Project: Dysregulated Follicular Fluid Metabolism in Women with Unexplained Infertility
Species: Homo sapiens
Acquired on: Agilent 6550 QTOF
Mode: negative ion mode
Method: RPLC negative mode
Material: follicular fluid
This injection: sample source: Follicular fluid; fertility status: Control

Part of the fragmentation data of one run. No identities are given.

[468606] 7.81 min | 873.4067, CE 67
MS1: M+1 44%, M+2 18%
- S [40-100%]: 265.141
- M [10-40%]: 266.144
- W [0-10%]: 267.137

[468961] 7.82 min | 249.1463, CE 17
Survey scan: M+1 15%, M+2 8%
- S [40-100%]: 249.145
- M [10-40%]: 205.155 228.983
- W [0-10%]: 120.988 124.997 130.041 142.987 145.001 160.056 160.996 162.977 171.135 175.051 175.146 178.995 179.055 182.978 188.051 199.971 201.831 201.995 202.982 208.992 210.984 223.070 230.956 232.980 235.069

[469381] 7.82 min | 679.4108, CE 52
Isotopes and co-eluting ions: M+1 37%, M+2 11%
- S [40-100%]: 265.142
- M [10-40%]: 266.143
- W [0-10%]: 267.137 395.184

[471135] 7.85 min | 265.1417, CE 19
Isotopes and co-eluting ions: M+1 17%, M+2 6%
- S [40-100%]: 265.142
- W [0-10%]: 265.251

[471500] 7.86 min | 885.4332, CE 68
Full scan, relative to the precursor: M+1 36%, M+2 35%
- S [40-100%]: 265.141 391.275
- M [10-40%]: 255.223 266.146 267.137 297.143 329.268 334.954 345.268 392.277 397.202 399.211
- W [0-10%]: 241.129 252.164 277.156 297.230 327.962 345.286 350.909 350.971 362.983 378.971 389.268 391.201 392.236 394.286 394.988 410.991 438.931 441.012 447.198 470.988 477.243 495.263 511.000 714.321

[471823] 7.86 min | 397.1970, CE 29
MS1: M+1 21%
- S [40-100%]: 397.197
- W [0-10%]: 114.018 115.069 122.996 149.054 190.980 206.970 228.985 233.150 234.970 237.146 240.967 256.965 266.967 266.986 270.918 272.000 272.991 287.203 290.972 293.994 303.991 306.985 310.924 317.205 328.973 329.034 340.977 350.964 358.991 360.957 362.227 372.975 378.971 380.991 381.256

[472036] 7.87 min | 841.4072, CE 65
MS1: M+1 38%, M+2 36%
- S [40-100%]: 265.141
- M [10-40%]: 113.020 266.144 391.277
- W [0-10%]: 130.018 143.102 253.214 254.197 265.108 267.137 267.158 297.142 307.114 310.171 330.920 331.221 331.236 337.214 346.977 354.122 369.165 392.267 393.282 395.155 395.178 399.218 415.244 432.057 442.014 449.189 449.224 450.238 451.221 509.247 556.293 556.325

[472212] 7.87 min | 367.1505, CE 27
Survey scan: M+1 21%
- S [40-100%]: 367.147
- M [10-40%]: 265.141 328.979
- W [0-10%]: 125.020 130.983 143.996 162.950 173.018 175.795 177.016 178.991 188.988 206.969 226.982 232.985 235.094 249.147 265.001 266.125 267.137 273.083 288.982 290.980 302.984 304.972 305.240 309.158 311.134 315.180 321.992 325.140 328.945 334.196 348.984 351.238 365.156

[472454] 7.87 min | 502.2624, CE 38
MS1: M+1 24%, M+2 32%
- S [40-100%]: 227.196
- M [10-40%]: 228.200
- W [0-10%]: 113.020 152.993 168.039 224.064 242.073

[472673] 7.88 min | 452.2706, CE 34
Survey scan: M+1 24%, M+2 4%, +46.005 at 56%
- S [40-100%]: 227.196
- M [10-40%]: 228.200
- W [0-10%]: 127.032 152.989 168.039 173.018 224.064 228.171 229.199 265.144 266.140 283.979 290.982 316.977 352.970 355.225 364.977 392.273 395.175 397.191

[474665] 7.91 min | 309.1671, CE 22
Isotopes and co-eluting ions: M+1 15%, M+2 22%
- S [40-100%]: 309.167
- W [0-10%]: 122.973 134.095 140.985 143.896 156.922 158.917 171.997 183.009 184.012 194.091 195.131 197.003 197.022 198.030 209.011 210.021 224.012 237.050 239.072 240.984 246.189 247.166 249.160 249.203 249.221 251.993 265.212 266.836 267.223 282.993 290.980 291.203 292.968 293.206 294.212

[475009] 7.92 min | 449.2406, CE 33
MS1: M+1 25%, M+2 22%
- S [40-100%]: 227.196
- M [10-40%]: 391.276 392.280 449.241
- W [0-10%]: 104.987 112.015 113.020 114.023 114.990 129.015 152.965 152.992 168.038 196.036 208.994 217.967 224.064 228.199 253.213 266.978 320.688 329.275 340.965 345.273 347.289 360.984 380.967 390.991 409.940

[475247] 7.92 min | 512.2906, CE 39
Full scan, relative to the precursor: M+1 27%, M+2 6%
- S [40-100%]: 227.195
- M [10-40%]: 224.063 228.198
- W [0-10%]: 119.043 125.093 132.996 152.991 154.987 164.974 168.038 227.144 229.202 242.062 265.142 278.982 284.994 290.998 302.982 304.997 306.921 318.920 328.984 344.995 414.967 467.203

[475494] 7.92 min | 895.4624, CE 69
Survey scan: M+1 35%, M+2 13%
- S [40-100%]: 227.196
- M [10-40%]: 224.062 228.200 265.142
- W [0-10%]: 113.020 152.986 168.037 225.063 226.055 229.202 230.208 231.002 240.989 242.075 244.079 265.107 266.134 266.147 267.139 270.917 270.930 283.984 284.214 297.144 298.157 336.026 367.135 392.284 400.190 448.288 452.219 452.271 453.212 453.279 454.265 462.316

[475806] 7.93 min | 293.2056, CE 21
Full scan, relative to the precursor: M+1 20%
- S [40-100%]: 183.007
- W [0-10%]: 113.090 119.045 128.983 170.001 181.107 183.098 183.137 184.015 188.988 193.156 195.097 197.021 198.029 204.970 205.005 210.992 212.046 218.980 224.047 225.056 226.063 228.979 233.184 238.989 240.076 251.175 252.966 254.093 254.959 255.003 266.979 267.103 268.946 277.210 278.186

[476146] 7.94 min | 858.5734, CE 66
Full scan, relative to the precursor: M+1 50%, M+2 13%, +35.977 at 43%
- S [40-100%]: 227.196 391.277
- M [10-40%]: 228.200 265.141 345.274 392.280
- W [0-10%]: 152.991 204.985 224.062 225.066 242.047 267.144 268.129 297.118 327.264 328.265 329.282 330.267 343.252 346.277 347.287 348.288 355.256 373.265 393.284 395.190 465.197 466.206 467.150 467.198 468.205

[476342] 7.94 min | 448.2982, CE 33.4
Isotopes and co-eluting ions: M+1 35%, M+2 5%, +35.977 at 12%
- S [40-100%]: 227.196 391.277 448.297
- M [10-40%]: 113.020 253.210 392.278
- W [0-10%]: 101.022 102.025 112.013 112.978 129.019 133.011 169.922 224.068 227.159 240.983 243.971 254.212 281.986 290.203 290.970 343.052 345.255 347.282 354.948 380.980 386.299 390.972 391.199 392.244 393.260 404.312 410.928 410.978 428.943 428.967

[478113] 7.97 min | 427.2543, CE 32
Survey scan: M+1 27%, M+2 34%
- S [40-100%]: 391.277 392.279
- M [10-40%]: 106.991 118.990 245.000 266.983 267.000 296.982 318.971 329.207 331.205 345.248 346.985 366.895 369.164 391.209
- W [0-10%]: 109.994 272.991 302.972 316.988 321.961 366.974 390.970 391.132 391.239 392.242

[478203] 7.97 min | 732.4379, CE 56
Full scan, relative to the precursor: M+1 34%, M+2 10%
- S [40-100%]: 265.142
- M [10-40%]: 266.145
- W [0-10%]: 267.139

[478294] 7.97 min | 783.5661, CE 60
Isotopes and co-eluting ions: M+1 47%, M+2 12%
- S [40-100%]: 391.278
- M [10-40%]: 392.281
- W [0-10%]: 265.141 266.142 345.271 347.285 348.291 391.376 393.284

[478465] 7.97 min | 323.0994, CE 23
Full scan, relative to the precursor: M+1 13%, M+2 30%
- S [40-100%]: 265.141
- M [10-40%]: 266.145
- W [0-10%]: 136.003 158.983 178.981 195.014 199.164 218.990 226.093 237.054 238.982 240.972 264.981 267.138 279.194 280.231 288.840 293.099 302.999 304.981 310.115

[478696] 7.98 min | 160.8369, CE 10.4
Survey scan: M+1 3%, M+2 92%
- S [40-100%]: 160.837
- M [10-40%]: 118.027

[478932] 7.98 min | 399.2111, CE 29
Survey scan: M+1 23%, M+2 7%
- S [40-100%]: 399.213
- W [0-10%]: 118.986 149.054 159.097 166.961 169.006 174.063 182.981 190.975 201.048 203.118 205.154 208.973 209.231 216.980 228.959 232.988 245.982 253.211 253.997 265.094 265.142 266.973 270.970 275.234 290.980 309.980 316.976 328.947 332.911 338.984 340.979 342.175 354.986 378.971 378.985

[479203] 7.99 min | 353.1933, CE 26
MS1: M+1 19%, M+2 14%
- S [40-100%]: 353.193
- M [10-40%]: 122.973 183.005 297.147
- W [0-10%]: 108.985 111.075 123.976 132.070 135.036 166.993 169.997 170.976 183.095 184.013 203.065 213.019 226.983 239.073 241.151 248.984 264.985 266.965 268.973 272.158 274.991 281.100 284.991 289.989 294.979 296.993 297.112 298.136 304.979 306.984 332.986 334.988

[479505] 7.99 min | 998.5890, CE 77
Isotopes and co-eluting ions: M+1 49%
- S [40-100%]: 265.142
- M [10-40%]: 266.146
- W [0-10%]: 267.141 268.142 391.275

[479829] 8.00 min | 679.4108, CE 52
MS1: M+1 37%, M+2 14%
- S [40-100%]: 265.141
- M [10-40%]: 266.143
- W [0-10%]: 100.998 146.983 153.996 182.995 267.138 334.917 518.006

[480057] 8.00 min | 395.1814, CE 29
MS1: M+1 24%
- S [40-100%]: 395.181
- W [0-10%]: 114.014 122.973 135.040 163.107 164.988 178.988 200.981 202.991 230.986 234.154 240.977 246.992 248.982 251.197 254.980 265.144 271.096 276.929 277.155 278.919 287.983 288.030 288.978 290.981 297.148 315.051 316.252 317.243 318.975 334.986 336.966 347.974 356.958 378.979 379.050

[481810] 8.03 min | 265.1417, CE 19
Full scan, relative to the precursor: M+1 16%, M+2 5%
- S [40-100%]: 265.142
- W [0-10%]: 265.223 265.252

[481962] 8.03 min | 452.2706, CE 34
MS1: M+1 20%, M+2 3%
- S [40-100%]: 227.196
- M [10-40%]: 228.199
- W [0-10%]: 168.040 224.065 225.065 229.202 242.075 270.965 281.000 291.153 392.278 393.258

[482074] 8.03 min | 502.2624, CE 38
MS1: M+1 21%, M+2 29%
- S [40-100%]: 227.196
- M [10-40%]: 228.200
- W [0-10%]: 152.987 168.038 224.064 229.202 242.075 277.210

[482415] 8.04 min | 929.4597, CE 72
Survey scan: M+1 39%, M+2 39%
- S [40-100%]: 265.142
- M [10-40%]: 265.104 266.143 391.274
- W [0-10%]: 125.866 128.991 167.084 182.981 224.998 225.975 229.007 242.982 259.228 267.120 280.352 297.139 304.945 309.101 309.167 312.984 321.094 338.981 347.288 350.978 379.975 392.276 396.967 404.911 420.105 423.951 431.232 442.139 470.975 480.142 515.184 570.857

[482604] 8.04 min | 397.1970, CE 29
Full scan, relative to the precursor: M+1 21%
- S [40-100%]: 397.200
- W [0-10%]: 109.961 122.971 124.969 141.084 191.100 191.991 194.982 208.142 225.057 265.134 266.951 272.991 284.995 287.959 288.959 290.986 292.985 295.255 296.993 302.981 303.980 318.975 321.234 332.994 333.026 338.975 340.992 344.187 353.153 353.277 360.985 378.910 378.937 378.979 380.993

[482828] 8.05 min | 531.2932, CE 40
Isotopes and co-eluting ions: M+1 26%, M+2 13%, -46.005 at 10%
- S [40-100%]: 265.142
- M [10-40%]: 266.144
- W [0-10%]: 253.206 254.216 255.221 267.140

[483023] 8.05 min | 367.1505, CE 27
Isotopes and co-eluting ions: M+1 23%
- S [40-100%]: 367.149
- M [10-40%]: 309.167
- W [0-10%]: 100.938 106.991 157.114 179.979 199.164 208.996 218.013 222.992 237.114 239.155 241.075 246.982 256.966 262.982 265.140 265.983 270.993 302.977 304.990 306.994 307.257 308.937 308.968 309.121 311.169 322.217 323.250 328.974 329.020 330.976 338.981 340.974 348.990 349.967

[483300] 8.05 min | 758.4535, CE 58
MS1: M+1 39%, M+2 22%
- S [40-100%]: 265.142
- M [10-40%]: 266.145
- W [0-10%]: 266.114 267.139 369.166

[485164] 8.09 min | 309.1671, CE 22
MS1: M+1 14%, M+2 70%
- S [40-100%]: 183.008 309.167
- M [10-40%]: 197.022 249.214
- W [0-10%]: 107.034 116.992 119.048 122.953 122.971 138.854 156.996 158.921 170.000 184.011 198.001 198.030 210.031 211.041 213.044 225.051 228.953 228.988 250.965 251.070 264.973 265.206 266.841 266.984 268.836 269.013 270.993 272.939 288.988 293.207 294.209 307.269

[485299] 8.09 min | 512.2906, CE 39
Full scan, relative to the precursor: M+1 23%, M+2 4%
- S [40-100%]: 227.196
- M [10-40%]: 228.199
- W [0-10%]: 139.910 152.989 168.038 223.030 224.023 224.064 227.157 227.268 239.193 241.211 282.993 293.034 298.958 432.298

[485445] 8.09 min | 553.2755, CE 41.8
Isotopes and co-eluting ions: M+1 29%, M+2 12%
- S [40-100%]: 265.142
- M [10-40%]: 266.142
- W [0-10%]: 154.844 224.061 241.058 267.140 268.145 268.936 269.939 271.219 277.209 278.213 279.226 281.237 393.008 400.958 406.970 480.156 516.141 518.141

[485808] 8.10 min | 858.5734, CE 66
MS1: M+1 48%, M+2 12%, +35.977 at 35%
- S [40-100%]: 227.197 391.277 392.281
- M [10-40%]: 228.200 265.141
- W [0-10%]: 152.972 152.994 168.039 207.860 224.061 228.168 229.201 265.093 266.148 267.136 279.217 298.152 311.230 327.262 328.270 329.275 343.253 345.245 345.273 346.277 347.284 348.289 391.201 391.353 391.434 393.280 394.282 395.183 452.271 465.204 467.191

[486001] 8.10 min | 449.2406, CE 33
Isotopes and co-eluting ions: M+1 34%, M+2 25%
- S [40-100%]: 227.196
- M [10-40%]: 391.276
- W [0-10%]: 113.020 152.994 168.039 196.031 224.063 228.200 253.211 392.281 393.284 449.238
